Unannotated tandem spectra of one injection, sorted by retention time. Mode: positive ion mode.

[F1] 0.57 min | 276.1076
m/z	Relative intensity
86.097	194
98.056	189
109.030	117
112.075	740
113.074	212
121.042	107
126.060	150
131.080	117
138.054	999
140.108	172
144.066	334
145.074	257
159.029	174
168.064	538
175.112	209
186.074	394
214.144	207
229.112	122
257.104	112
258.131	249
260.149	615
274.181	234

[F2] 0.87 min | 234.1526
m/z	Relative intensity
77.005	80
86.098	363
101.069	156
130.089	131
132.101	999
133.102	176
137.022	104
142.122	159
143.003	83
144.098	83
151.041	80
160.022	90
163.078	93
170.021	90
175.984	100
187.145	899
189.044	111
192.104	114
201.119	107
215.138	349
218.139	180
234.154	204

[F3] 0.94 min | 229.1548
m/z	Relative intensity
98.058	182
112.073	196
125.077	203
135.943	147
159.967	154
163.948	245
180.063	154
182.983	224
186.955	147
204.967	391
210.038	140
212.087	175
222.005	140
227.120	182
229.156	999

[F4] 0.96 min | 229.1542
m/z	Relative intensity
81.034	122
84.042	148
86.094	148
98.098	127
105.003	164
105.936	122
110.072	137
136.073	148
145.934	111
146.959	174
156.116	122
160.935	116
161.063	196
181.952	132
182.950	100
186.975	106
200.070	275
204.004	190
215.097	174
229.156	999

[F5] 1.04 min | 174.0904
m/z	Relative intensity
86.088	58
95.060	68
100.076	85
129.098	66
133.925	68
135.943	56
139.085	63
143.074	66
144.079	160
149.932	80
150.944	49
156.966	78
170.959	56
172.108	80
174.092	999

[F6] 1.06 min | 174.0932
m/z	Relative intensity
74.975	66
81.031	73
111.074	54
120.084	54
138.032	78
143.114	57
144.084	75
147.040	73
148.054	75
149.937	61
150.018	146
154.957	68
162.030	73
174.092	999

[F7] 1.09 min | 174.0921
m/z	Relative intensity
86.096	129
90.902	69
101.001	67
113.944	53
115.053	60
119.061	53
128.069	62
139.046	83
143.993	53
146.096	76
149.937	51
150.009	44
154.970	64
157.994	44
158.085	81
162.029	76
174.093	999

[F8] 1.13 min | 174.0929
m/z	Relative intensity
107.060	69
117.058	72
131.072	69
132.009	90
132.077	87
144.035	58
144.082	72
144.980	52
156.107	55
174.091	999

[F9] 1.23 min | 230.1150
m/z	Relative intensity
86.095	999
87.101	37
125.009	27
158.093	38
174.042	45
183.151	22
184.960	23
185.170	69
200.073	27
206.070	48
212.093	35
215.094	207
216.092	44
230.117	773

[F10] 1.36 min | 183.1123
m/z	Relative intensity
84.042	94
97.964	111
108.956	66
113.964	185
116.961	66
123.042	80
131.973	274
132.942	49
141.957	408
144.999	91
147.898	49
150.005	63
159.933	100
159.968	999
160.015	137
160.969	146
177.982	180

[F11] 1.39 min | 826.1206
m/z	Relative intensity
130.065	77
132.083	57
188.070	288
189.065	80
205.097	356
206.097	61
247.087	50
291.890	52
339.142	61
373.965	57
389.030	59
415.045	59
477.982	59
498.734	52
505.077	57
525.035	52
540.000	68
575.107	63
618.027	70
622.028	999
623.030	245
624.048	57

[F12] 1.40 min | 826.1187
m/z	Relative intensity
142.022	32
143.069	38
188.067	132
205.105	183
206.094	48
274.934	50
301.114	40
310.938	31
345.241	44
383.053	31
396.831	40
415.969	66
455.989	44
477.986	70
551.896	31
601.627	34
622.030	999
623.032	167
624.058	32
633.022	35
744.016	33
761.954	37

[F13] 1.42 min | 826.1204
m/z	Relative intensity
146.059	77
170.055	32
188.069	190
205.097	238
206.097	62
243.046	32
245.938	48
269.927	37
289.940	36
290.018	32
290.918	32
351.960	35
356.422	42
415.049	36
477.983	36
486.025	33
525.556	36
540.011	89
622.030	999
623.031	198
624.051	44
693.144	34

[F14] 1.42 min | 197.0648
m/z	Relative intensity
83.059	82
116.909	46
118.923	48
129.984	46
140.045	147
142.008	52
151.075	61
151.115	59
158.057	59
176.017	50
178.086	61
179.056	54
180.064	59
197.067	999

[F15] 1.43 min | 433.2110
m/z	Relative intensity
118.064	55
132.085	43
133.070	40
140.064	37
143.074	54
146.062	223
164.038	43
170.066	45
188.071	999
189.070	49
200.035	40
205.098	750
206.105	95
213.023	38
221.963	45
229.125	54
262.943	43
328.119	57
334.081	43
354.094	43
412.922	38
431.214	125

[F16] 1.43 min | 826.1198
m/z	Relative intensity
146.059	67
188.070	292
205.098	272
206.102	68
211.096	34
227.078	54
249.064	52
268.928	38
274.928	58
279.130	45
299.092	37
331.948	37
477.999	61
540.012	82
558.023	64
567.221	39
605.977	37
621.668	42
621.948	44
622.028	999
623.035	123
628.109	42

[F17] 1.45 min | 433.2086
m/z	Relative intensity
96.009	43
118.064	80
134.062	47
138.057	39
144.082	57
146.062	361
170.061	49
187.975	44
188.070	987
189.071	140
205.097	999
206.102	258
207.111	49
227.070	47
271.028	54
282.010	40
316.160	46
350.163	50
365.979	46
381.165	40
400.133	49
417.241	40

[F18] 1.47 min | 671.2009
m/z	Relative intensity
144.082	62
146.061	90
170.059	82
188.070	809
205.094	999
206.100	121
225.992	80
227.084	141
243.038	72
245.076	72
254.003	62
264.079	113
283.032	51
409.148	77
409.181	131
463.050	95
465.118	59
469.126	62
541.658	95
573.215	64
623.034	98
624.041	87

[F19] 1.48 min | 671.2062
m/z	Relative intensity
146.061	102
159.092	63
188.071	563
189.071	75
205.096	999
206.096	116
279.144	49
373.333	55
387.146	51
406.194	51
410.195	55
441.197	71
443.219	63
466.134	51
469.127	49
485.115	63
509.086	69
545.578	57
568.147	80
594.261	49
622.034	80
669.252	49

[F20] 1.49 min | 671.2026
m/z	Relative intensity
118.059	79
188.072	731
189.080	167
205.096	999
206.102	127
224.984	74
317.006	69
337.158	74
341.963	69
368.861	62
409.174	146
441.205	79
445.126	86
453.153	86
461.065	79
467.095	60
502.572	79
517.098	57
567.949	57
584.565	74
592.163	65
669.208	62

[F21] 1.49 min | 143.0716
m/z	Relative intensity
84.961	94
90.946	87
97.967	98
113.961	198
117.070	145
128.059	104
128.939	84
129.055	94
131.975	131
139.983	111
143.072	999

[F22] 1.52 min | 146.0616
m/z	Relative intensity
86.094	64
91.053	89
92.056	39
95.049	37
96.013	37
115.054	35
117.058	103
118.064	813
121.961	83
144.083	60
146.059	999

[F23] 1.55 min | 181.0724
m/z	Relative intensity
93.069	66
95.975	96
113.964	108
113.982	56
119.067	82
122.953	56
124.049	529
125.060	87
131.972	103
135.054	103
139.965	61
141.960	45
157.971	99
159.967	230
163.063	49
163.938	52
176.988	45
178.991	54
181.073	999

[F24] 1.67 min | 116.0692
m/z	Relative intensity
74.929	60
90.947	57
116.070	999

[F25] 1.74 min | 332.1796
m/z	Relative intensity
81.032	101
86.090	54
123.046	71
127.085	110
138.050	58
143.090	84
157.092	60
161.098	60
170.047	62
185.167	125
187.109	999
207.079	75
213.163	209
215.101	103
215.143	77
217.154	58
242.143	69
245.091	103
275.040	60
288.143	95
315.085	58
332.180	174

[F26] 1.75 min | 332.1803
m/z	Relative intensity
85.033	133
86.095	111
97.085	117
118.089	176
120.063	107
129.106	104
142.084	221
152.069	98
169.099	322
170.067	111
185.167	127
187.065	107
187.107	999
201.089	153
213.158	137
215.104	810
216.112	133
289.127	107
307.964	117
314.208	114
315.176	130
321.100	101

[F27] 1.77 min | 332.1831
m/z	Relative intensity
88.037	80
114.087	102
118.088	89
142.085	179
143.073	136
175.089	99
175.106	160
183.075	77
187.108	999
188.114	86
199.180	80
203.136	77
209.042	80
213.159	200
214.071	80
215.102	888
287.015	99
312.142	105
314.143	102
316.788	92
330.141	151
330.194	92

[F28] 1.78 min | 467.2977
m/z	Relative intensity
116.071	441
150.982	77
181.021	72
187.051	72
205.098	72
229.096	80
229.154	999
230.161	271
237.070	80
252.114	74
253.137	64
264.061	77
295.158	77
302.993	106
304.147	66
322.835	77
389.129	77
392.035	88
393.094	69
401.030	101
452.174	58
465.148	69

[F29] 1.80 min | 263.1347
m/z	Relative intensity
107.049	37
159.074	43
173.031	29
175.053	28
178.090	30
178.935	23
188.072	28
196.098	25
202.084	30
209.090	41
209.989	44
223.059	40
234.950	39
254.106	26
257.030	26
261.130	999
263.132	297

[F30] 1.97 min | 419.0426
m/z	Relative intensity
86.098	98
123.046	167
147.075	73
157.035	85
179.950	76
212.990	93
226.992	76
234.967	80
236.985	300
238.991	80
239.063	102
249.131	82
254.999	318
273.004	107
330.116	87
331.049	87
339.994	82
341.016	140
401.031	96
417.050	91
417.202	82
419.042	999

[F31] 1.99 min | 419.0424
m/z	Relative intensity
110.074	70
123.042	148
145.979	77
147.042	105
197.020	80
211.979	114
212.986	103
236.984	161
250.964	77
253.117	80
253.983	75
254.716	89
254.993	382
282.019	62
340.009	75
341.004	109
366.010	62
373.040	66
400.020	153
401.027	100
403.137	87
419.043	999

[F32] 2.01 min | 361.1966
m/z	Relative intensity
116.070	35
128.110	32
144.064	38
164.106	136
170.080	26
182.116	98
186.117	30
200.128	848
201.131	68
213.138	31
218.139	285
229.154	75
307.165	363
308.168	80
309.177	31
325.175	784
326.180	144
327.193	86
343.187	585
344.187	83
345.203	50
361.198	999

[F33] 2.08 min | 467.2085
m/z	Relative intensity
136.075	57
163.096	47
164.107	45
177.990	51
210.119	73
214.126	53
235.106	64
274.151	50
281.106	70
295.095	76
304.108	47
305.157	249
359.151	50
369.025	50
377.174	71
378.193	51
381.116	62
409.093	65
426.236	53
448.165	57
465.138	75
467.211	999

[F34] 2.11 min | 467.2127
m/z	Relative intensity
145.096	79
147.103	79
155.079	92
169.138	100
220.059	87
230.137	98
233.127	79
242.152	87
267.131	95
269.164	90
283.120	98
291.114	71
301.085	74
305.161	333
312.670	92
318.089	92
353.080	79
359.133	90
373.084	87
419.257	77
465.141	431
467.207	999

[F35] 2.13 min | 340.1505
m/z	Relative intensity
87.065	48
98.902	51
116.069	59
120.084	52
139.077	51
140.030	49
144.061	97
152.065	52
156.085	49
200.085	51
200.133	52
223.117	57
227.063	436
270.111	55
303.076	71
304.116	61
309.155	65
313.200	60
324.136	49
324.192	67
338.097	87
340.147	999

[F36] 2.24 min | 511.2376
m/z	Relative intensity
124.096	22
139.035	20
141.030	22
147.032	22
149.109	21
154.080	23
163.070	20
171.115	30
214.960	25
243.104	25
305.125	33
311.053	21
349.182	172
351.160	22
374.155	33
395.154	23
396.206	25
402.184	23
438.975	21
508.215	25
509.161	88
511.237	999

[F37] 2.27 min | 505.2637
m/z	Relative intensity
111.045	48
116.070	245
117.067	48
120.079	275
143.861	61
159.090	68
257.132	51
263.140	999
264.135	203
265.118	145
265.143	120
293.164	62
294.085	48
309.099	60
325.110	48
327.045	55
330.143	48
392.142	58
393.204	96
442.489	60
488.190	50
503.154	123

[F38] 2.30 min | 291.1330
m/z	Relative intensity
86.095	126
129.101	129
144.085	310
156.083	721
157.079	217
158.099	323
162.077	207
166.066	123
168.081	236
170.064	120
172.077	149
184.071	372
188.068	236
190.091	162
192.105	123
218.115	184
229.097	310
230.098	129
245.123	149
274.107	491
289.127	210
291.132	999

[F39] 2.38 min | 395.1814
m/z	Relative intensity
114.053	142
116.069	235
120.084	124
130.064	148
136.073	163
168.077	145
179.102	114
198.090	197
234.083	230
234.113	714
235.119	272
236.103	109
252.125	116
263.138	191
341.146	290
342.146	140
359.162	813
360.170	202
377.173	999
378.177	137
393.187	116
395.179	587

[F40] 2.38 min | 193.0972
m/z	Relative intensity
117.090	80
131.069	45
135.043	54
136.972	35
138.068	42
139.037	38
142.977	32
145.059	46
146.058	30
147.088	183
149.083	35
150.087	30
161.022	30
162.079	34
165.077	45
165.107	35
167.079	45
175.091	53
182.040	40
182.920	58
184.094	32
193.099	999

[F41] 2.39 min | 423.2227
m/z	Relative intensity
116.071	288
120.086	195
128.071	119
136.061	126
175.052	155
189.087	192
226.149	116
227.069	112
235.101	109
243.131	298
246.111	116
247.093	122
259.114	129
263.137	318
264.120	228
292.009	122
305.150	112
317.202	142
389.168	380
405.236	109
421.201	314
423.222	999

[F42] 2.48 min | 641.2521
m/z	Relative intensity
89.058	111
133.085	253
135.091	21
156.010	69
177.111	69
178.118	22
221.136	46
265.163	39
271.033	125
272.039	39
327.201	24
371.229	999
372.234	217
373.233	84
377.150	29

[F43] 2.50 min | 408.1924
m/z	Relative intensity
101.061	23
136.035	27
137.051	25
176.086	25
192.106	25
197.126	23
210.114	26
233.163	25
264.119	23
271.035	32
279.099	34
323.198	38
327.087	23
344.147	34
349.184	331
350.185	83
355.182	27
356.813	21
391.191	22
406.156	39
406.198	24
408.193	999

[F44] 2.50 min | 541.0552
m/z	Relative intensity
116.027	47
137.063	28
147.113	38
156.010	534
158.007	74
163.152	33
176.114	24
198.091	29
221.100	26
230.046	26
270.981	29
271.030	999
272.029	110
273.025	67
287.150	25
333.090	25
386.157	29
392.048	26
401.138	28
411.129	36
532.131	32
539.209	38

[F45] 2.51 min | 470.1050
m/z	Relative intensity
145.050	76
147.026	92
159.102	63
162.036	999
163.039	231
166.072	63
204.085	61
219.069	76
234.050	61
293.106	63
301.028	63
311.132	64
324.089	644
325.094	64
326.200	70
329.686	75
451.216	80
455.230	73
467.200	102
467.249	399
468.176	156
468.248	299

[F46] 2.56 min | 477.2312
m/z	Relative intensity
86.095	50
109.049	45
138.099	33
145.030	47
159.099	29
165.058	34
166.119	30
171.110	31
200.077	30
210.091	36
238.905	32
249.095	30
263.087	40
305.095	45
326.165	34
343.083	30
345.086	37
420.148	31
441.269	50
450.371	32
475.207	86
477.232	999

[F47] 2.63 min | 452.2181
m/z	Relative intensity
120.080	22
204.085	24
217.042	22
221.161	22
225.131	27
339.118	39
339.708	22
393.166	30
393.210	437
394.211	72
407.154	28
450.225	36
452.219	999

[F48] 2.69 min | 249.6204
m/z	Relative intensity
126.043	75
139.114	92
145.016	153
160.056	162
161.065	391
163.028	405
168.992	86
174.069	106
181.038	220
183.076	251
188.072	95
189.042	307
196.081	117
205.091	363
207.053	455
216.026	162
221.075	89
223.026	81
225.062	81
227.034	114
227.105	999
233.068	271

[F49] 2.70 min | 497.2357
m/z	Relative intensity
154.085	13
165.019	12
165.115	11
167.075	12
175.079	12
177.067	13
182.113	15
233.068	28
259.089	12
262.048	12
321.114	16
331.083	12
384.198	14
403.067	12
416.675	12
466.267	16
478.149	13
494.227	13
495.184	23
495.241	290
495.296	36
497.235	999

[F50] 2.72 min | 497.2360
m/z	Relative intensity
437.234	116
438.243	37
495.242	999
497.237	371

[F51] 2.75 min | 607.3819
m/z	Relative intensity
169.135	591
187.144	110
197.130	717
213.127	834
214.129	172
270.136	135
296.197	858
301.114	101
312.199	138
327.131	215
333.977	138
348.088	120
362.097	101
367.276	104
394.256	113
395.269	438
506.258	113
523.561	153
535.629	104
587.258	138
591.355	147
607.385	999

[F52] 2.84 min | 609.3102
m/z	Relative intensity
133.087	23
137.058	14
169.129	21
172.090	15
187.081	16
195.110	17
197.127	82
199.130	28
201.129	17
213.121	21
215.150	16
271.119	18
296.194	51
384.214	16
395.257	26
438.164	19
475.143	15
576.208	17
591.351	48
606.325	42
607.374	49
609.312	999

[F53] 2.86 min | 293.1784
m/z	Relative intensity
89.061	333
110.064	130
114.095	147
131.127	208
140.071	151
145.018	151
159.008	147
161.070	151
166.098	195
174.075	138
189.049	203
196.087	130
203.092	130
214.095	143
237.109	147
251.078	221
271.124	130
272.066	164
272.140	156
276.135	143
290.711	164
293.177	999

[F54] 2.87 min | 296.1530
m/z	Relative intensity
84.082	91
112.115	116
121.098	108
129.048	89
141.100	76
176.147	76
179.128	128
180.155	113
181.109	71
189.069	79
200.084	84
237.074	89
250.098	98
255.077	143
264.065	81
264.153	91
272.131	74
273.129	71
283.061	71
294.150	197
294.225	182
296.151	999

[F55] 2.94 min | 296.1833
m/z	Relative intensity
80.054	279
81.033	45
89.060	999
102.069	176
107.067	70
121.063	44
124.081	198
133.086	689
146.092	126
151.095	54
155.099	103
164.109	44
167.118	48
172.087	49
177.117	145
178.110	52
179.117	76
207.110	68
221.136	44
251.132	61
274.085	83
294.190	57

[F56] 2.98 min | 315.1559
m/z	Relative intensity
89.060	47
131.059	35
133.087	58
138.061	40
144.077	55
161.067	60
166.085	38
180.105	40
189.046	59
205.091	65
207.054	62
211.212	37
213.074	54
218.058	36
277.096	56
289.758	40
293.142	92
297.189	53
305.022	44
307.673	54
313.184	56
315.158	999

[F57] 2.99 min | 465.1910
m/z	Relative intensity
116.071	46
120.078	40
185.129	44
229.096	78
237.075	49
269.127	50
281.105	90
282.102	42
283.119	42
293.191	52
297.100	60
300.136	48
309.138	44
310.139	48
357.074	40
372.132	40
400.177	39
447.184	321
449.272	40
462.757	50
463.244	59
465.192	999

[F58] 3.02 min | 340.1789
m/z	Relative intensity
89.059	30
122.056	12
133.087	13
144.076	24
152.107	9
166.091	28
167.074	9
177.110	13
188.111	13
193.100	9
240.114	11
266.087	12
274.037	10
274.109	10
285.189	9
307.141	10
318.670	11
321.843	12
337.671	20
338.176	24
338.669	13
340.179	999

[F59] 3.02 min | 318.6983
m/z	Relative intensity
80.054	277
89.059	997
102.067	177
107.069	113
111.074	94
124.080	264
133.085	999
134.090	56
146.094	151
155.099	375
168.111	74
175.097	39
177.112	494
199.125	64
213.105	55
221.137	93
241.101	68
256.095	38
283.108	98
284.107	39
301.123	121
317.192	46

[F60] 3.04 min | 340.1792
m/z	Relative intensity
83.048	16
89.059	32
145.061	13
145.080	15
172.140	13
177.114	17
180.067	14
185.057	14
210.115	14
211.154	13
222.099	18
237.141	14
244.041	15
249.096	24
295.134	13
297.198	19
316.658	13
323.087	16
329.683	15
338.129	13
338.177	43
340.179	999

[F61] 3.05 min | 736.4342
m/z	Relative intensity
87.041	58
89.061	139
90.065	56
107.073	69
131.068	61
133.085	102
177.109	100
196.124	60
225.098	60
226.115	63
262.137	64
283.169	61
355.136	56
385.131	61
447.147	80
534.233	64
550.153	70
573.160	100
629.930	58
719.402	172
720.409	149
736.430	999

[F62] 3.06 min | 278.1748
m/z	Relative intensity
86.094	40
107.048	113
114.101	254
116.072	49
131.128	80
132.013	49
132.134	44
150.092	39
157.106	49
162.061	39
188.072	52
199.115	274
200.106	50
206.085	49
207.071	72
225.092	146
235.089	73
249.151	116
269.166	42
271.137	57
273.119	47
278.176	999

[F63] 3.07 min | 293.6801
m/z	Relative intensity
107.046	130
108.053	82
114.102	199
115.088	82
131.128	299
147.045	62
165.073	74
175.077	81
177.055	145
191.065	67
213.110	106
217.040	99
219.063	75
223.079	143
236.084	69
253.132	69
255.101	191
271.006	69
283.100	73
292.120	91
292.170	233
293.683	999

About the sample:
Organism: Homo sapiens
Acquired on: maXis
Study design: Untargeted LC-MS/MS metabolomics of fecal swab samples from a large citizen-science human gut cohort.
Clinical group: healthy
Extract: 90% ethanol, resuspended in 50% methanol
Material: feces
Project: AmericanGut3K dataset
MassIVE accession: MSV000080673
